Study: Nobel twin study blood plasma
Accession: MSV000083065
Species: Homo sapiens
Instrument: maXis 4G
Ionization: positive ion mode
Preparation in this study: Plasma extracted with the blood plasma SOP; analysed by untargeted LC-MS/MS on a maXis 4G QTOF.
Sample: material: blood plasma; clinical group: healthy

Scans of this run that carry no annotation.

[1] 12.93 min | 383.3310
81.069; 8 | 95.084; 11 | 96.088; 4 | 97.060; 5 | 106.073; 4 | 119.092; 5 | 121.058; 4 | 131.001; 4 | 135.117; 4 | 149.091; 9 | 161.095; 10 | 171.000; 5 | 175.113; 7 | 208.211; 5 | 247.239; 8 | 255.120; 6 | 326.291; 6 | 333.835; 5 | 358.957; 5 | 367.223; 4 | 381.192; 9 | 383.333; 100

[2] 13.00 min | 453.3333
121.099; 3 | 187.037; 69 | 205.044; 5 | 219.103; 3 | 255.021; 3 | 316.180; 3 | 321.169; 3 | 424.230; 3 | 450.215; 3 | 450.293; 3 | 451.210; 3 | 453.336; 100

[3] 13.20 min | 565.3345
95.084; 3 | 124.081; 3 | 139.037; 2 | 149.097; 2 | 160.120; 3 | 173.033; 3 | 175.092; 3 | 177.173; 3 | 179.096; 3 | 184.997; 3 | 197.119; 2 | 233.193; 2 | 236.176; 3 | 282.281; 12 | 283.271; 3 | 305.157; 2 | 310.314; 8 | 466.725; 3 | 522.234; 3 | 562.491; 19 | 563.491; 6 | 565.334; 100

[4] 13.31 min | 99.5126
78.999; 9 | 88.005; 50 | 89.004; 23 | 97.011; 100

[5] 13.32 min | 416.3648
123.080; 3 | 138.065; 5 | 150.067; 21 | 151.075; 68 | 152.079; 6 | 163.113; 4 | 164.084; 4 | 177.090; 7 | 191.107; 12 | 192.108; 6 | 206.132; 3 | 414.293; 3 | 416.366; 100

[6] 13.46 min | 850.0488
124.997; 5 | 184.073; 100 | 185.078; 5 | 371.101; 5 | 563.961; 5 | 675.973; 6 | 808.002; 73 | 809.003; 18 | 810.016; 5 | 834.599; 21 | 835.614; 15 | 850.051; 8

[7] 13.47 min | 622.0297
125.991; 3 | 184.963; 2 | 204.973; 3 | 212.914; 4 | 225.931; 3 | 243.945; 3 | 245.938; 3 | 246.922; 2 | 247.929; 4 | 250.911; 3 | 288.927; 2 | 329.963; 3 | 331.954; 4 | 393.970; 4 | 413.980; 3 | 415.969; 2 | 455.983; 4 | 475.993; 4 | 477.985; 5 | 540.009; 12 | 558.012; 7 | 622.029; 100

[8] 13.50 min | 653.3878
101.060; 2 | 123.043; 2 | 125.000; 2 | 162.102; 2 | 170.057; 2 | 177.163; 5 | 182.095; 3 | 227.179; 2 | 251.125; 3 | 271.146; 3 | 278.289; 3 | 287.154; 4 | 345.133; 2 | 400.743; 2 | 411.265; 3 | 437.270; 2 | 449.189; 2 | 541.268; 2 | 574.452; 3 | 650.425; 3 | 651.650; 4 | 653.385; 100

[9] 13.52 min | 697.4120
124.999; 12 | 184.073; 100 | 697.416; 14

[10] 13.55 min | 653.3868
113.057; 3 | 123.042; 4 | 123.078; 3 | 129.086; 3 | 184.072; 3 | 192.185; 3 | 201.092; 2 | 221.150; 3 | 237.112; 3 | 251.089; 2 | 304.225; 3 | 315.140; 3 | 317.188; 2 | 323.182; 3 | 329.183; 3 | 470.156; 3 | 492.897; 3 | 565.567; 3 | 621.359; 3 | 650.436; 5 | 651.224; 2 | 653.384; 100

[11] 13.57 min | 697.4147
124.999; 13 | 184.073; 100 | 697.415; 19

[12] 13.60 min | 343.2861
86.100; 15 | 98.984; 10 | 102.894; 11 | 125.000; 37 | 171.978; 15 | 184.073; 100 | 185.082; 31 | 197.083; 11 | 203.098; 12 | 207.019; 12 | 208.072; 11 | 211.083; 11 | 212.212; 11 | 236.234; 34 | 236.892; 10 | 254.042; 11 | 256.262; 9 | 264.270; 87 | 265.270; 18 | 295.243; 10 | 340.015; 10 | 341.161; 20

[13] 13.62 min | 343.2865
85.100; 7 | 86.094; 6 | 95.085; 7 | 125.001; 14 | 138.065; 7 | 143.012; 6 | 144.099; 6 | 181.123; 6 | 184.073; 100 | 203.123; 7 | 211.102; 7 | 223.216; 10 | 239.243; 12 | 260.218; 7 | 264.262; 20 | 265.261; 15 | 279.924; 6 | 299.912; 6 | 300.268; 7 | 341.151; 6 | 341.271; 6 | 341.379; 7

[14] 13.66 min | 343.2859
83.087; 7 | 124.998; 12 | 156.071; 8 | 166.063; 7 | 166.099; 8 | 173.095; 8 | 184.075; 100 | 185.080; 10 | 192.874; 10 | 193.084; 8 | 197.082; 7 | 208.996; 8 | 211.121; 11 | 237.116; 7 | 257.262; 8 | 264.264; 27 | 265.270; 7 | 272.999; 7 | 282.279; 8 | 283.281; 8 | 304.905; 8 | 327.082; 7

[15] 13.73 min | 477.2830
99.045; 10 | 113.060; 3 | 123.034; 5 | 137.009; 4 | 138.100; 4 | 149.132; 3 | 159.015; 4 | 165.163; 5 | 197.079; 11 | 197.111; 4 | 217.026; 4 | 251.047; 14 | 253.042; 6 | 255.163; 5 | 277.144; 5 | 348.173; 5 | 363.180; 8 | 363.284; 4 | 410.885; 5 | 419.234; 6 | 431.167; 4 | 477.284; 100

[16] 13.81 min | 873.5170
85.103; 8 | 105.105; 8 | 121.099; 10 | 175.139; 11 | 184.072; 100 | 235.136; 9 | 247.832; 15 | 249.148; 8 | 258.012; 12 | 277.147; 9 | 286.209; 8 | 305.980; 12 | 309.135; 9 | 523.285; 9 | 628.355; 9 | 703.585; 10 | 704.576; 14 | 816.607; 8 | 869.485; 9 | 870.692; 9 | 871.495; 8 | 873.523; 57

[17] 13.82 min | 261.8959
82.945; 38 | 101.070; 33 | 103.035; 55 | 116.967; 16 | 162.978; 40 | 175.995; 39 | 188.974; 37 | 193.868; 27 | 194.017; 39 | 201.146; 50 | 202.867; 66 | 218.149; 39 | 218.995; 29 | 226.874; 34 | 228.892; 100 | 237.011; 23 | 238.875; 92 | 243.895; 44 | 256.010; 24 | 260.200; 72

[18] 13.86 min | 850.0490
85.099; 5 | 86.097; 8 | 121.100; 6 | 146.982; 8 | 184.073; 100 | 185.080; 7 | 211.092; 5 | 228.915; 6 | 236.961; 6 | 305.984; 9 | 371.101; 6 | 551.281; 5 | 665.512; 10 | 666.511; 5 | 673.520; 5 | 693.985; 6 | 790.562; 6 | 797.518; 6 | 808.000; 31 | 809.003; 9 | 847.452; 6 | 850.042; 5

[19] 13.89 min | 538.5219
181.086; 9 | 191.102; 6 | 236.238; 9 | 252.266; 7 | 264.267; 100 | 265.020; 6 | 265.272; 31 | 267.032; 8 | 269.137; 5 | 281.296; 6 | 282.279; 38 | 283.282; 7 | 286.058; 5 | 299.303; 6 | 384.191; 5 | 502.494; 10 | 503.497; 6 | 520.505; 74 | 521.517; 15 | 535.289; 5 | 535.349; 7 | 536.599; 5

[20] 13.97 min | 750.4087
86.095; 6 | 125.000; 5 | 146.983; 5 | 184.074; 100 | 693.343; 5 | 709.383; 30 | 710.388; 17 | 711.382; 18 | 712.383; 12 | 746.600; 4

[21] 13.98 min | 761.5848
124.999; 7 | 184.073; 100 | 185.077; 8 | 758.567; 15 | 759.571; 6

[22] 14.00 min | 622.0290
123.045; 2 | 190.905; 2 | 209.082; 3 | 226.973; 2 | 227.923; 3 | 243.940; 3 | 245.935; 4 | 247.936; 4 | 265.940; 3 | 274.937; 2 | 316.943; 2 | 331.952; 3 | 333.953; 3 | 413.975; 5 | 415.977; 4 | 475.992; 5 | 477.990; 6 | 540.017; 7 | 558.023; 4 | 619.406; 11 | 620.388; 3 | 622.031; 100

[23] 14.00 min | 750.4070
124.997; 6 | 184.073; 100 | 693.351; 6 | 709.380; 51 | 710.389; 17 | 711.381; 28 | 712.378; 10 | 746.558; 5

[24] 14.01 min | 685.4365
85.105; 4 | 118.085; 4 | 147.117; 5 | 170.110; 4 | 179.109; 4 | 184.074; 15 | 197.083; 3 | 205.006; 4 | 213.111; 3 | 229.044; 4 | 243.211; 3 | 244.164; 4 | 265.145; 4 | 277.221; 4 | 369.346; 16 | 370.352; 5 | 580.342; 5 | 681.549; 4 | 682.581; 5 | 683.357; 4 | 683.621; 4 | 685.436; 100

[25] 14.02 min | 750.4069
125.001; 8 | 184.073; 100 | 693.346; 12 | 709.380; 46 | 710.383; 18 | 711.382; 24 | 712.389; 13 | 746.578; 8 | 748.577; 4

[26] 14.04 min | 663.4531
165.093; 21 | 184.070; 18 | 209.088; 14 | 213.122; 17 | 251.046; 20 | 327.076; 67 | 366.375; 20 | 383.139; 56 | 384.086; 14 | 439.200; 33 | 440.199; 22 | 495.161; 14 | 495.264; 100 | 496.267; 24 | 551.328; 44 | 552.357; 25 | 607.394; 35 | 608.398; 15 | 609.384; 18 | 659.610; 17 | 661.547; 30 | 663.462; 99

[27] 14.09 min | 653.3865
126.028; 3 | 183.100; 2 | 193.128; 2 | 227.087; 2 | 243.083; 2 | 271.154; 2 | 282.281; 2 | 385.185; 2 | 403.190; 3 | 467.200; 1 | 579.341; 2 | 607.328; 2 | 608.316; 1 | 621.620; 1 | 632.635; 2 | 633.630; 2 | 633.664; 2 | 650.327; 2 | 650.439; 2 | 650.656; 2 | 651.288; 2 | 653.387; 100

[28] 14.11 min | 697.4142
125.000; 11 | 184.073; 100 | 697.414; 51

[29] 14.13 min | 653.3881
99.077; 2 | 107.997; 2 | 111.039; 2 | 185.079; 2 | 205.119; 2 | 208.141; 2 | 211.096; 2 | 258.138; 3 | 264.263; 3 | 265.260; 2 | 293.133; 2 | 315.141; 4 | 316.161; 2 | 369.377; 2 | 581.299; 2 | 607.385; 2 | 618.917; 2 | 632.626; 3 | 637.568; 2 | 650.335; 2 | 650.457; 2 | 653.386; 100

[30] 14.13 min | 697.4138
124.998; 15 | 184.073; 100 | 697.418; 83
